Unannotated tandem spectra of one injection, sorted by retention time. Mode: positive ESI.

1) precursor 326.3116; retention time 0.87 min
103.073 (11)
107.083 (8)
123.116 (11)
124.119 (7)
195.167 (8)
223.189 (8)
229.214 (16)
267.266 (12)
268.273 (15)
270.060 (8)
285.277 (100)
286.282 (20)
303.292 (26)
304.296 (8)

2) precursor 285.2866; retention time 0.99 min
97.063 (31)
103.075 (99)
107.081 (38)
109.101 (43)
115.074 (33)
117.091 (61)
125.094 (37)
153.129 (32)
167.142 (100)
173.149 (52)
177.154 (31)
243.228 (53)
247.239 (53)
265.248 (43)

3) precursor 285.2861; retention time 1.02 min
103.075 (82)
107.086 (52)
117.091 (71)
125.096 (99)
131.101 (54)
135.114 (48)
149.134 (72)
153.126 (100)
167.140 (49)
173.153 (61)
177.165 (49)
187.168 (65)
247.245 (46)
265.252 (54)

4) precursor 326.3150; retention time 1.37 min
91.050 (8)
103.074 (15)
109.101 (13)
123.118 (8)
124.119 (9)
129.090 (10)
131.120 (8)
228.929 (10)
267.264 (17)
285.278 (100)
286.281 (19)
287.945 (8)
303.285 (34)
304.297 (8)

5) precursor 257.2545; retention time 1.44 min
97.100 (54)
103.074 (100)
107.084 (49)
117.090 (58)
121.103 (42)
131.102 (71)
135.115 (40)
137.133 (33)
145.119 (29)
153.126 (30)
181.161 (37)
187.170 (45)
233.216 (34)
237.222 (33)

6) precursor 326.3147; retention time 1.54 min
103.075 (6)
109.102 (12)
125.136 (7)
177.157 (7)
181.156 (6)
209.114 (6)
247.233 (11)
267.268 (18)
285.141 (6)
285.279 (100)
286.281 (27)
287.320 (6)
303.287 (23)
304.289 (6)

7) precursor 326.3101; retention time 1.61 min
95.088 (7)
121.097 (5)
127.146 (6)
137.131 (5)
142.170 (6)
159.143 (5)
195.173 (6)
245.233 (5)
258.254 (5)
267.271 (12)
275.277 (5)
285.277 (100)
286.285 (24)
303.290 (20)

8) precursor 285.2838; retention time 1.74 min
96.092 (40)
103.076 (100)
117.092 (65)
127.152 (35)
135.114 (38)
136.134 (38)
167.143 (82)
173.161 (37)
177.162 (69)
191.182 (37)
201.185 (55)
240.234 (35)
264.939 (40)
266.246 (65)

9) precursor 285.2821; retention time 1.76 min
103.075 (71)
109.100 (66)
117.091 (86)
121.104 (93)
125.097 (98)
139.110 (100)
145.125 (75)
151.150 (75)
153.123 (80)
163.150 (66)
187.167 (64)
201.183 (68)
223.210 (66)
229.215 (75)

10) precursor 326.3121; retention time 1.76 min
95.087 (13)
98.100 (7)
103.074 (10)
109.099 (11)
143.106 (7)
163.130 (7)
167.141 (13)
267.266 (9)
268.277 (7)
285.277 (100)
286.282 (18)
296.221 (8)
303.287 (36)
304.293 (12)

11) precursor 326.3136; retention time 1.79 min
101.060 (8)
103.073 (8)
123.118 (7)
124.129 (8)
209.195 (8)
213.214 (7)
215.201 (8)
229.224 (7)
261.970 (9)
267.264 (13)
285.279 (100)
286.281 (37)
292.360 (8)
303.288 (29)

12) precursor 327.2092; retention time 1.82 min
95.085 (8)
103.079 (6)
109.100 (5)
123.118 (11)
151.147 (6)
155.954 (6)
201.181 (6)
210.199 (7)
267.268 (17)
285.278 (100)
286.275 (20)
287.290 (6)
303.288 (18)
305.303 (15)

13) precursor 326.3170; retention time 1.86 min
95.089 (14)
118.092 (7)
133.085 (7)
149.133 (7)
153.163 (7)
191.037 (9)
206.189 (8)
215.193 (8)
267.264 (21)
284.269 (7)
285.277 (100)
286.283 (22)
303.287 (30)
304.290 (7)

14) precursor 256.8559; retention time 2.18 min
97.065 (40)
123.113 (54)
143.106 (46)
146.048 (48)
153.001 (44)
161.125 (42)
177.161 (46)
181.159 (40)
193.140 (100)
209.195 (40)
214.927 (40)
219.212 (50)
223.820 (50)
243.146 (44)

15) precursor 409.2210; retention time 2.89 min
113.027 (8)
129.023 (9)
131.035 (17)
147.036 (6)
149.050 (10)
157.052 (6)
193.076 (6)
201.084 (7)
219.091 (11)
237.104 (8)
247.085 (100)
248.089 (14)
265.095 (25)
363.204 (9)

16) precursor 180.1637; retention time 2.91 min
89.059 (9)
101.094 (8)
107.070 (49)
119.055 (12)
126.044 (39)
128.059 (12)
141.066 (9)
153.064 (12)
154.076 (58)
163.030 (14)
163.132 (100)
164.134 (12)
169.099 (8)
175.065 (17)

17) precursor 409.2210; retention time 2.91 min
131.039 (13)
147.031 (9)
149.048 (9)
165.048 (7)
175.061 (11)
193.070 (13)
219.089 (10)
247.084 (100)
248.088 (14)
259.073 (7)
265.095 (40)
266.100 (13)
363.205 (19)
364.211 (9)

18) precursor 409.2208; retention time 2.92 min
111.016 (6)
113.025 (14)
114.029 (7)
129.019 (7)
131.036 (17)
149.048 (9)
175.062 (12)
219.092 (12)
220.087 (7)
247.084 (100)
248.085 (14)
265.097 (27)
266.097 (7)
363.203 (21)

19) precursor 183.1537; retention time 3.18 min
97.988 (10)
113.965 (11)
131.972 (11)
135.946 (14)
140.059 (12)
141.952 (15)
154.127 (18)
156.138 (100)
156.981 (14)
181.072 (11)
181.111 (12)

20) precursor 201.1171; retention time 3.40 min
101.060 (35)
111.044 (100)
115.976 (15)
121.066 (11)
129.054 (85)
137.095 (17)
148.064 (9)
151.099 (10)
155.103 (13)
156.976 (9)
159.952 (9)
176.976 (9)
183.106 (11)
188.080 (8)

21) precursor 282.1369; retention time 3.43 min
111.083 (7)
135.117 (8)
154.055 (8)
195.172 (8)
201.184 (8)
212.199 (10)
223.093 (100)
224.099 (6)
225.096 (5)
241.061 (7)
241.095 (9)
248.241 (8)
275.112 (8)

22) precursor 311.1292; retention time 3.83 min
105.033 (19)
106.035 (5)
117.003 (4)
160.993 (8)
178.999 (20)
197.012 (11)
215.022 (19)
223.079 (100)
224.084 (6)
225.075 (8)
232.085 (28)
269.069 (9)
283.026 (4)
309.131 (7)

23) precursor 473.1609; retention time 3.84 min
160.990 (14)
179.003 (16)
197.012 (19)
215.021 (27)
269.088 (14)
279.054 (37)
280.055 (16)
281.060 (15)
297.064 (100)
298.069 (11)
311.090 (9)
338.073 (10)
339.105 (9)
430.141 (9)

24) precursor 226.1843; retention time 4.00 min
109.105 (52)
123.118 (50)
160.030 (30)
161.944 (41)
163.939 (100)
168.117 (43)
181.157 (43)
181.950 (43)
184.985 (46)
186.954 (72)
200.978 (96)
203.937 (41)
204.962 (39)
209.149 (46)

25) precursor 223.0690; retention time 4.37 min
99.044 (20)
105.032 (21)
111.986 (19)
118.999 (35)
160.947 (19)
175.979 (20)
187.149 (22)
189.134 (21)
191.000 (32)
198.960 (20)
205.043 (21)
207.033 (100)
208.034 (22)
209.014 (78)

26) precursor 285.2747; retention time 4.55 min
106.085 (74)
135.120 (18)
139.103 (18)
181.149 (25)
194.071 (27)
233.214 (18)
285.279 (100)

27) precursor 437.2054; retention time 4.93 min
187.938 (51)
208.066 (62)
261.896 (57)
310.161 (54)
316.973 (51)
337.106 (49)
374.974 (100)
394.905 (51)
397.826 (51)
414.277 (62)
416.162 (49)
435.344 (57)

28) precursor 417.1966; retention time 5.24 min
119.085 (100)
120.089 (8)
135.080 (17)
415.213 (12)

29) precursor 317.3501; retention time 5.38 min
106.083 (25)
149.060 (100)
171.017 (25)
212.088 (37)
217.995 (29)
225.088 (25)
243.946 (28)
263.104 (28)
273.006 (27)
275.003 (24)

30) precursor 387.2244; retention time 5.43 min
116.061 (10)
119.081 (8)
122.107 (13)
131.050 (8)
132.049 (10)
135.083 (9)
143.091 (9)
147.079 (16)
173.096 (21)
191.106 (100)
192.110 (13)
226.903 (10)
235.091 (10)
237.146 (64)

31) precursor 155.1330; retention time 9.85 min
112.084 (100)
115.965 (40)
139.087 (36)

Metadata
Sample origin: Homo sapiens
Mass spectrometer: maXis
Study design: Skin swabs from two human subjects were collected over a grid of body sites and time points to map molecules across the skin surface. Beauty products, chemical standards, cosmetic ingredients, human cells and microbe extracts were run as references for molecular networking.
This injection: material: skin swab
Dataset: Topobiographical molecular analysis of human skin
